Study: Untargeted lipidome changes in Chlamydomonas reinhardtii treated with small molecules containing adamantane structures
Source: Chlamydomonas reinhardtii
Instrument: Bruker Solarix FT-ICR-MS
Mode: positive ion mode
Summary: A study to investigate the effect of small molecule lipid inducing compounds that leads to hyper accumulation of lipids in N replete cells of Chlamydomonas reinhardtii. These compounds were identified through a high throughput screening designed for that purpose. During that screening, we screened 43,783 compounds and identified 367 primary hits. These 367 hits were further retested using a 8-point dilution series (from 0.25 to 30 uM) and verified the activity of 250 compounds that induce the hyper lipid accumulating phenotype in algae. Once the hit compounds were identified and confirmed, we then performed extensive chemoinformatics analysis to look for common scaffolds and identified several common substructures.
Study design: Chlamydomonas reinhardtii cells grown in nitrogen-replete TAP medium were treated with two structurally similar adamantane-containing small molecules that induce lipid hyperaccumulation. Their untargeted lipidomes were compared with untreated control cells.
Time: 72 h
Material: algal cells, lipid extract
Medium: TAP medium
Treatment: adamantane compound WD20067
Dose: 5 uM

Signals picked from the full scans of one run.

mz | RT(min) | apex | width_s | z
435.801 | 24.71 | 5.5e7 | 7 | -
378.285 | 24.71 | 9.5e6 | 9 | 2
774.594 | 24.72 | 1.4e7 | 10 | 1
871.745 | 24.72 | 9.9e6 | 11 | -
1742.682 | 24.73 | 3.8e7 | 4 | 1
871.536 | 24.75 | 3.3e8 | 4 | -
873.534 | 24.75 | 5.1e7 | 11 | -
871.678 | 24.80 | 1.6e7 | 11 | -
871.500 | 24.83 | 1.3e9 | 11 | -
435.796 | 24.83 | 6.8e7 | 16 | -
290.540 | 24.83 | 3.7e7 | 19 | -
1744.766 | 24.83 | 1.9e7 | 8 | -
870.911 | 24.84 | 2.7e7 | 17 | 1
870.981 | 24.84 | 1.3e7 | 13 | 1
872.478 | 24.85 | 3.4e8 | 25 | 1
871.555 | 24.85 | 2.6e8 | 20 | 1
435.770 | 24.85 | 1.3e8 | 26 | 2
1742.720 | 24.85 | 7.9e7 | 9 | 3
1745.062 | 24.85 | 6.7e7 | 20 | 1
1741.721 | 24.85 | 5.8e7 | 4 | 3
290.530 | 24.85 | 5.3e7 | 6 | -
290.525 | 24.85 | 2.8e7 | 9 | 3
435.814 | 24.85 | 2.7e7 | 14 | -
290.518 | 24.85 | 2.2e7 | 25 | 3
1741.149 | 24.85 | 1.5e7 | 9 | -
1743.269 | 24.85 | 1.5e7 | 7 | -
217.902 | 24.85 | 1.4e7 | 4 | -
290.509 | 24.85 | 1.3e7 | 34 | -
871.053 | 24.85 | 1.2e7 | 20 | 1
218.140 | 24.85 | 1.1e7 | 24 | -
290.546 | 24.85 | 1.0e7 | 9 | -
436.231 | 24.85 | 9.6e6 | 31 | 2
174.317 | 24.85 | 9.6e6 | 12 | -
1743.712 | 24.86 | 4.6e7 | 3 | 3
436.295 | 24.86 | 1.3e7 | 22 | -
217.894 | 24.86 | 1.1e7 | 13 | -
290.550 | 24.86 | 1.0e7 | 7 | -
871.216 | 24.89 | 1.3e7 | 22 | -
1742.271 | 24.89 | 1.2e7 | 21 | -
1741.463 | 24.90 | 4.0e7 | 23 | 1
871.622 | 24.90 | 2.8e7 | 4 | -
1742.875 | 24.91 | 8.8e7 | 11 | -
436.749 | 24.91 | 1.8e7 | 31 | 1
873.409 | 24.92 | 2.3e7 | 33 | 1
1741.897 | 24.93 | 7.4e7 | 13 | -
1741.697 | 24.95 | 3.3e7 | 5 | -
872.407 | 24.97 | 7.0e7 | 33 | -
217.886 | 25.00 | 9.5e6 | 15 | -
435.749 | 25.01 | 7.9e7 | 37 | -
217.890 | 25.01 | 1.7e7 | 28 | -
873.524 | 25.02 | 3.2e7 | 5 | -
756.534 | 25.03 | 1.3e7 | 3 | -
636.543 | 25.03 | 1.2e7 | 9 | 1
290.531 | 25.04 | 1.1e7 | 5 | -
871.404 | 25.05 | 8.8e7 | 36 | -
435.777 | 25.08 | 3.0e7 | 5 | 2
435.809 | 25.08 | 1.3e7 | 3 | 2
577.508 | 25.08 | 9.3e6 | 17 | 1
706.546 | 25.12 | 3.7e7 | 17 | 1
742.499 | 25.12 | 1.3e7 | 6 | -
612.529 | 25.14 | 1.1e7 | 9 | 1
1094.712 | 25.14 | 1.1e7 | 9 | 1
707.510 | 25.16 | 9.8e6 | 5 | 1
1206.932 | 25.17 | 9.7e6 | 5 | -
1207.029 | 25.18 | 2.1e7 | 14 | 1
612.544 | 25.18 | 2.0e7 | 15 | 1
706.450 | 25.20 | 1.3e7 | 17 | 1
732.533 | 25.21 | 6.2e7 | 8 | -
706.508 | 25.21 | 2.1e7 | 5 | -
743.503 | 25.24 | 2.2e7 | 5 | 1
760.561 | 25.24 | 1.8e7 | 7 | 1
790.588 | 25.24 | 1.4e7 | 4 | -
707.521 | 25.24 | 9.7e6 | 5 | -
759.557 | 25.28 | 7.0e7 | 7 | -
706.495 | 25.32 | 2.5e7 | 14 | 1
742.466 | 25.34 | 1.0e8 | 16 | 1
742.525 | 25.34 | 6.1e7 | 14 | 1
742.415 | 25.34 | 4.0e7 | 18 | 1
371.240 | 25.34 | 2.5e7 | 16 | 2
371.253 | 25.34 | 1.6e7 | 15 | 2
1483.574 | 25.35 | 1.9e7 | 14 | 1
371.261 | 25.35 | 1.6e7 | 17 | 2
706.523 | 25.36 | 1.1e7 | 10 | 1
1484.003 | 25.37 | 8.7e7 | 12 | 1
759.468 | 25.38 | 4.5e7 | 36 | 1
379.320 | 25.38 | 2.5e7 | 3 | -
758.678 | 25.38 | 1.3e7 | 5 | -
189.642 | 25.38 | 1.1e7 | 6 | -
744.470 | 25.38 | 1.0e7 | 17 | 1
252.884 | 25.38 | 1.0e7 | 14 | -
816.605 | 25.40 | 2.3e7 | 12 | -
1483.767 | 25.40 | 1.4e7 | 10 | 1
758.417 | 25.41 | 1.7e8 | 16 | -
742.500 | 25.41 | 1.1e8 | 18 | 1
252.865 | 25.41 | 6.1e7 | 14 | -
252.872 | 25.41 | 5.7e7 | 11 | -
189.646 | 25.41 | 2.6e7 | 8 | -
742.365 | 25.41 | 2.4e7 | 18 | 1
252.853 | 25.41 | 2.4e7 | 15 | -
252.847 | 25.41 | 2.0e7 | 15 | -
379.253 | 25.41 | 1.9e7 | 23 | -
189.660 | 25.41 | 1.1e7 | 14 | -
151.721 | 25.41 | 9.6e6 | 6 | -
758.578 | 25.43 | 2.7e8 | 16 | 1
379.311 | 25.43 | 6.2e7 | 14 | -
816.558 | 25.43 | 2.4e7 | 22 | 1
1445.988 | 25.44 | 1.3e7 | 14 | 1
758.528 | 25.45 | 1.8e9 | 14 | -
379.282 | 25.45 | 2.3e8 | 14 | 1
379.268 | 25.45 | 1.0e8 | 20 | 2
760.525 | 25.45 | 5.7e7 | 18 | 1
252.878 | 25.45 | 4.9e7 | 10 | -
252.859 | 25.45 | 3.3e7 | 16 | -
760.414 | 25.45 | 1.5e7 | 22 | 1
1516.110 | 25.45 | 1.4e7 | 14 | 1
379.805 | 25.45 | 1.3e7 | 12 | -
379.301 | 25.48 | 7.7e7 | 13 | 1
732.372 | 25.48 | 9.3e6 | 4 | -
759.523 | 25.49 | 2.7e8 | 19 | -
379.782 | 25.49 | 4.4e7 | 16 | 1
253.192 | 25.49 | 1.4e7 | 17 | -
759.415 | 25.50 | 5.5e7 | 22 | -
379.754 | 25.50 | 9.8e6 | 22 | 2
760.558 | 25.51 | 3.3e7 | 17 | 1
816.601 | 25.51 | 2.5e7 | 15 | 1
189.651 | 25.52 | 2.0e7 | 12 | -
189.655 | 25.53 | 1.2e7 | 6 | -
759.376 | 25.53 | 1.1e7 | 7 | -
759.622 | 25.55 | 1.5e7 | 5 | -
1491.086 | 25.55 | 1.3e7 | 14 | -
758.681 | 25.58 | 1.4e7 | 4 | -
183.138 | 25.58 | 1.0e7 | 6 | -
183.146 | 25.59 | 1.6e7 | 3 | -
1490.048 | 25.60 | 1.6e7 | 13 | -
1492.062 | 25.60 | 9.6e6 | 14 | -
183.146 | 25.62 | 1.9e7 | 7 | -
733.374 | 25.62 | 1.3e7 | 12 | -
758.659 | 25.63 | 1.2e7 | 9 | -
732.564 | 25.64 | 2.8e8 | 12 | -
244.187 | 25.64 | 3.8e7 | 14 | 3
244.176 | 25.64 | 2.1e7 | 15 | 3
1464.063 | 25.64 | 1.6e7 | 13 | 1
183.139 | 25.64 | 1.3e7 | 13 | -
732.515 | 25.65 | 1.8e9 | 12 | 1
366.275 | 25.65 | 2.4e8 | 13 | -
366.262 | 25.65 | 1.2e8 | 21 | -
366.291 | 25.65 | 7.5e7 | 13 | -
366.301 | 25.65 | 7.0e7 | 14 | -
244.193 | 25.65 | 6.8e7 | 13 | -
244.200 | 25.65 | 5.7e7 | 10 | -
183.142 | 25.65 | 2.6e7 | 15 | -
244.182 | 25.65 | 2.4e7 | 15 | -
860.625 | 25.65 | 2.1e7 | 18 | 1
183.148 | 25.65 | 2.0e7 | 13 | -
183.151 | 25.67 | 1.4e7 | 6 | -
366.762 | 25.70 | 3.5e7 | 27 | -
759.584 | 25.70 | 3.0e7 | 9 | 1
860.579 | 25.70 | 1.3e7 | 18 | 1
366.775 | 25.71 | 3.5e7 | 17 | 1
183.153 | 25.71 | 1.1e7 | 13 | -
734.513 | 25.72 | 4.4e7 | 21 | 1
733.568 | 25.73 | 7.2e7 | 25 | 1
366.309 | 25.75 | 2.3e7 | 4 | -
732.319 | 25.76 | 1.1e7 | 4 | -
733.461 | 25.79 | 4.9e7 | 30 | -
790.548 | 25.79 | 1.8e7 | 19 | -
732.537 | 25.82 | 3.0e8 | 11 | -
790.590 | 25.85 | 3.6e7 | 13 | -
366.278 | 25.88 | 3.1e7 | 8 | -
791.593 | 25.90 | 2.1e7 | 10 | -
862.584 | 25.93 | 1.3e7 | 13 | 1
732.408 | 25.93 | 1.2e7 | 6 | -
862.654 | 25.95 | 1.2e7 | 11 | 1
871.517 | 25.96 | 9.8e6 | 5 | -
366.273 | 25.99 | 1.4e7 | 8 | -
720.539 | 26.04 | 1.1e7 | 15 | 1
758.554 | 26.21 | 1.0e7 | 10 | -
708.465 | 26.29 | 9.8e6 | 23 | 1
708.537 | 26.30 | 1.8e7 | 23 | -
735.555 | 26.32 | 5.9e7 | 12 | -
864.603 | 26.32 | 1.1e7 | 15 | 1
795.588 | 26.33 | 1.1e7 | 11 | 1
812.564 | 26.34 | 1.9e7 | 11 | 1
838.595 | 26.34 | 1.3e7 | 13 | 1
812.614 | 26.35 | 2.3e7 | 13 | 1
708.563 | 26.35 | 2.0e7 | 19 | 1
838.649 | 26.35 | 1.5e7 | 12 | 1
864.676 | 26.35 | 1.2e7 | 11 | 1
736.587 | 26.40 | 1.3e7 | 15 | -
818.572 | 26.40 | 1.2e7 | 13 | -
864.659 | 26.40 | 1.2e7 | 8 | 1
760.487 | 26.41 | 5.5e7 | 43 | 1
761.599 | 26.43 | 4.0e7 | 7 | 1
708.510 | 26.43 | 2.1e7 | 11 | 1
380.276 | 26.44 | 4.7e7 | 21 | 2
244.859 | 26.46 | 2.8e7 | 5 | -
183.646 | 26.46 | 1.7e7 | 4 | -
183.650 | 26.46 | 1.6e7 | 5 | -
888.715 | 26.46 | 1.0e7 | 8 | 1
183.642 | 26.46 | 1.0e7 | 5 | -
